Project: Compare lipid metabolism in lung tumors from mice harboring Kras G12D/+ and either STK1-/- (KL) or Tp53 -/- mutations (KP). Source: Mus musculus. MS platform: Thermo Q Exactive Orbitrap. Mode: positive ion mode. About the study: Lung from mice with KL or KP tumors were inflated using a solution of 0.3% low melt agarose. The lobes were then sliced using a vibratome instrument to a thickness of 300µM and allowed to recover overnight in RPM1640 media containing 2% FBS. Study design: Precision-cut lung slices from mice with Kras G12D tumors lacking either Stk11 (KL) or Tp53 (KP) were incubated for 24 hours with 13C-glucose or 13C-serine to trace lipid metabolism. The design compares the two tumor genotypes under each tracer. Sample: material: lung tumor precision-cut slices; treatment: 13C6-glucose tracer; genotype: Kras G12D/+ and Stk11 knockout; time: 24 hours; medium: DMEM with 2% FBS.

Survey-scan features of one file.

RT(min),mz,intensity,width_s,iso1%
17.58,936.837,2.1e6,27,69
17.58,1008.897,1.6e6,57,-
17.58,985.899,1.5e6,35,-
17.58,969.730,1.2e6,23,-
17.58,863.790,1.8e6,17,-
17.58,1006.878,9.7e5,25,-
17.58,1424.391,9.2e5,11,125
17.58,906.827,8.2e5,21,-
17.59,865.796,3.0e6,16,53
17.61,955.763,1.1e6,22,-
17.62,905.818,2.2e6,17,-
17.62,887.826,1.3e6,9,-
17.63,862.787,3.1e6,17,-
17.63,856.776,2.8e6,14,64
17.64,970.733,8.3e5,23,-
17.64,774.712,8.9e5,13,-
17.64,955.832,8.3e5,12,-
17.66,930.791,4.6e6,12,69
17.67,888.833,7.8e5,13,-
17.68,668.634,6.0e6,13,59
17.68,673.589,3.9e6,13,47
17.68,885.731,1.0e6,14,60
17.69,905.757,2.0e6,13,62
17.69,1202.335,7.8e5,9,115
17.71,908.768,1.0e6,14,-
17.85,760.586,1.9e6,4,41
17.85,737.580,1.1e6,4,39
17.85,718.576,7.8e5,4,44
17.86,734.570,6.4e6,4,41
17.86,732.555,2.8e6,4,39
17.86,815.701,2.0e6,4,46
17.86,706.539,1.9e6,4,46
17.86,813.685,1.9e6,4,54
17.86,758.570,1.6e6,4,41
17.86,782.570,1.3e6,4,45
17.86,703.576,1.1e6,5,36
17.86,806.570,8.1e5,4,43
17.99,762.529,1.4e6,15,41
17.99,790.560,4.2e6,16,46
17.99,812.545,4.0e6,16,47
17.99,836.545,2.5e6,15,52
17.99,788.545,1.9e6,16,47
17.99,834.527,7.7e5,16,45
17.99,784.513,7.6e5,15,45
18.12,732.555,4.4e6,2,44
18.12,706.539,3.4e6,2,41
18.12,703.576,1.5e6,2,42
18.12,758.570,1.3e6,2,46
18.12,782.570,1.0e6,2,48
18.12,806.570,8.6e5,2,52
18.20,706.540,1.6e6,2,43
18.20,734.571,1.2e6,2,41
18.20,732.555,1.1e6,2,43
